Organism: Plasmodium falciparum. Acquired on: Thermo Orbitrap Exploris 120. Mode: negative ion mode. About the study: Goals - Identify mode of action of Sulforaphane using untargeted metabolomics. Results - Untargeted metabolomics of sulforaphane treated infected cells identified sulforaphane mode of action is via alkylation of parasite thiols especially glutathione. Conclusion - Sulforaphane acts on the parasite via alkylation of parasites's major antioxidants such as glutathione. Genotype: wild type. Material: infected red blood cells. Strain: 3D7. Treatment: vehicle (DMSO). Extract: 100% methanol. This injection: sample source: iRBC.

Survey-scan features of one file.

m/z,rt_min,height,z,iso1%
99.045,11.37,6.6e4,-,-
217.023,11.38,5.8e5,-,-
288.084,11.38,2.4e5,-,-
487.282,11.38,2.3e5,-,-
212.963,11.38,2.1e5,-,-
283.030,11.38,2.1e5,-,-
358.036,11.38,2.1e5,-,-
206.002,11.38,1.9e5,-,-
620.018,11.38,1.8e5,-,-
761.063,11.38,1.7e5,-,-
186.041,11.38,1.6e5,-,-
449.198,11.38,1.5e5,-,-
215.007,11.38,1.5e5,-,-
239.077,11.38,1.3e5,-,-
326.076,11.38,7.7e4,-,-
211.001,11.40,7.8e5,-,-
478.090,11.40,4.4e5,-,-
470.083,11.40,3.1e5,-,-
359.055,11.40,2.1e5,-,-
500.149,11.40,1.2e5,-,-
246.978,11.40,1.1e5,-,-
382.094,11.40,8.7e4,-,-
317.076,11.41,2.5e5,-,-
215.092,11.41,1.9e5,-,-
365.079,11.41,1.9e5,-,-
188.068,11.41,1.7e5,-,-
273.073,11.41,1.6e5,-,-
735.090,11.41,1.4e5,-,-
415.112,11.41,1.3e5,-,-
201.017,11.41,1.1e5,-,-
361.007,11.41,1.0e5,-,-
307.061,11.41,9.8e4,-,-
314.097,11.41,8.8e4,-,-
218.040,11.43,2.1e5,-,-
215.056,11.43,2.0e5,-,-
594.074,11.43,1.9e5,-,-
323.054,11.43,1.5e5,-,-
185.118,11.43,1.4e5,-,-
373.225,11.43,1.4e5,-,-
483.981,11.43,1.2e5,-,-
458.092,11.43,1.2e5,-,-
306.219,11.43,1.2e5,-,-
513.122,11.43,1.0e5,-,-
327.181,11.43,8.9e4,-,-
215.045,11.45,3.4e5,-,-
183.036,11.45,1.7e5,-,-
205.018,11.45,1.5e5,-,-
113.989,11.45,7.9e4,-,-
217.024,11.46,5.1e5,-,-
495.042,11.46,4.9e5,-,-
203.020,11.46,3.7e5,-,-
313.081,11.46,3.4e5,1,32
293.010,11.46,2.3e5,-,-
228.965,11.46,2.3e5,-,-
217.083,11.46,2.1e5,-,-
628.055,11.46,1.7e5,-,-
373.128,11.46,1.5e5,-,-
112.999,11.46,1.5e5,-,-
339.057,11.46,1.4e5,-,-
237.092,11.46,1.3e5,-,-
318.010,11.46,1.1e5,-,-
113.061,11.46,9.3e4,-,-
135.031,11.46,9.2e4,-,-
432.148,11.46,7.7e4,-,-
246.057,11.48,5.6e5,-,-
127.051,11.48,3.6e5,-,-
342.034,11.48,1.4e5,-,-
217.016,11.48,1.4e5,-,-
291.210,11.48,1.4e5,-,-
370.235,11.48,1.2e5,-,-
146.059,11.48,1.1e5,-,-
303.049,11.48,1.1e5,-,-
401.006,11.48,1.0e5,-,-
137.024,11.48,9.5e4,-,-
213.017,11.48,9.0e4,-,-
100.040,11.48,8.8e4,-,-
480.152,11.48,8.8e4,-,-
319.232,11.48,6.3e4,-,-
181.039,11.49,3.9e5,-,-
304.044,11.49,2.7e5,-,-
103.999,11.49,2.6e5,-,-
227.093,11.49,1.4e5,-,-
367.113,11.49,1.2e5,-,-
199.073,11.49,6.7e4,-,-
189.989,11.51,2.6e5,-,-
229.108,11.51,1.6e5,-,-
319.241,11.52,2.5e5,-,-
286.051,11.52,1.5e5,-,-
217.023,11.54,6.5e5,-,-
300.081,11.54,2.7e5,-,-
72.943,11.54,2.3e5,-,-
272.063,11.54,1.6e5,-,-
326.026,11.54,1.3e5,-,-
180.060,11.54,1.3e5,-,-
328.059,11.54,1.2e5,-,-
456.066,11.54,1.1e5,-,-
149.046,11.54,1.0e5,-,-
172.062,11.54,1.0e5,-,-
160.062,11.54,9.3e4,-,-
244.102,11.55,3.8e5,-,-
312.094,11.55,3.5e5,-,-
136.863,11.55,2.5e5,-,-
247.039,11.55,1.5e5,-,-
300.069,11.55,1.4e5,-,-
333.220,11.55,1.3e5,-,-
262.976,11.55,1.3e5,-,-
296.038,11.55,1.1e5,-,-
239.092,11.55,9.1e4,-,-
143.035,11.57,5.5e5,-,-
73.029,11.57,5.3e5,-,-
215.043,11.57,4.5e5,-,-
340.037,11.57,3.5e5,-,-
215.050,11.57,2.6e5,-,-
584.367,11.57,2.5e5,-,-
133.027,11.57,1.8e5,-,-
294.083,11.57,1.7e5,-,-
380.987,11.57,1.7e5,-,-
244.985,11.57,1.7e5,-,-
213.113,11.57,1.1e5,-,-
197.082,11.57,9.8e4,-,-
203.093,11.57,9.1e4,-,-
419.116,11.58,3.2e5,-,-
323.059,11.58,2.0e5,-,-
274.105,11.58,2.0e5,-,-
213.077,11.58,1.8e5,-,-
196.065,11.58,1.6e5,-,-
478.048,11.58,1.5e5,-,-
309.032,11.58,1.3e5,-,-
479.071,11.58,8.0e4,-,-
489.994,11.60,4.3e5,-,-
82.954,11.60,3.5e5,-,-
233.043,11.60,2.3e5,-,-
221.082,11.60,2.0e5,-,-
209.069,11.60,1.7e5,-,-
295.007,11.60,1.6e5,-,-
197.022,11.60,1.5e5,-,-
810.535,11.60,1.4e5,1,78
179.842,11.60,1.4e5,-,-
391.262,11.60,1.1e5,-,-
132.025,11.60,1.0e5,-,-
72.993,11.60,9.9e4,-,-
444.973,11.60,7.9e4,-,-
193.815,11.61,7.7e5,-,-
135.895,11.61,7.4e5,-,-
232.046,11.61,5.1e5,-,-
189.989,11.61,5.0e5,-,-
193.035,11.61,4.3e5,-,-
158.847,11.61,4.2e5,-,-
132.900,11.61,4.1e5,-,-
99.926,11.61,4.1e5,-,-
166.833,11.61,3.0e5,-,-
171.832,11.61,2.7e5,-,-
191.986,11.61,2.6e5,-,-
201.113,11.61,2.3e5,-,-
344.979,11.61,1.8e5,-,-
215.051,11.61,1.7e5,-,-
278.981,11.61,1.6e5,-,-
484.188,11.63,4.7e5,-,-
211.971,11.63,2.1e5,-,-
132.035,11.63,1.9e5,-,-
70.946,11.63,1.8e5,-,-
318.980,11.63,1.7e5,-,-
250.976,11.63,1.5e5,-,-
132.037,11.63,1.5e5,-,-
477.075,11.63,1.5e5,-,-
345.008,11.63,1.4e5,-,-
502.059,11.63,1.3e5,-,-
84.951,11.63,1.0e5,-,-
100.040,11.63,8.7e4,-,-
189.976,11.63,8.2e4,-,-
125.024,11.63,7.9e4,-,-
132.034,11.64,4.3e5,-,-
331.014,11.64,1.6e5,-,-
228.051,11.64,1.4e5,-,-
174.829,11.64,1.3e5,-,-
442.069,11.64,9.0e4,-,-
269.103,11.64,8.8e4,-,-
229.144,11.64,8.8e4,-,-
480.077,11.64,8.3e4,-,-
162.982,11.66,3.0e5,-,-
260.026,11.66,2.4e5,-,-
214.049,11.66,2.0e5,-,-
118.993,11.66,1.5e5,-,-
535.291,11.66,8.9e4,-,-
634.125,11.66,8.3e4,-,-
541.143,11.66,7.5e4,-,-
319.007,11.67,5.1e5,-,-
450.119,11.67,1.4e5,-,-
215.056,11.67,1.4e5,-,-
132.038,11.67,1.3e5,-,-
505.167,11.67,1.0e5,-,-
311.296,11.67,1.0e5,-,-
318.010,11.67,8.9e4,-,-
241.108,11.67,7.1e4,-,-
394.976,11.67,7.0e4,-,-
197.093,11.69,3.3e5,-,-
404.998,11.69,1.5e5,-,-
192.067,11.69,1.3e5,-,-
246.146,11.69,7.3e4,-,-
186.077,11.69,6.5e4,-,-
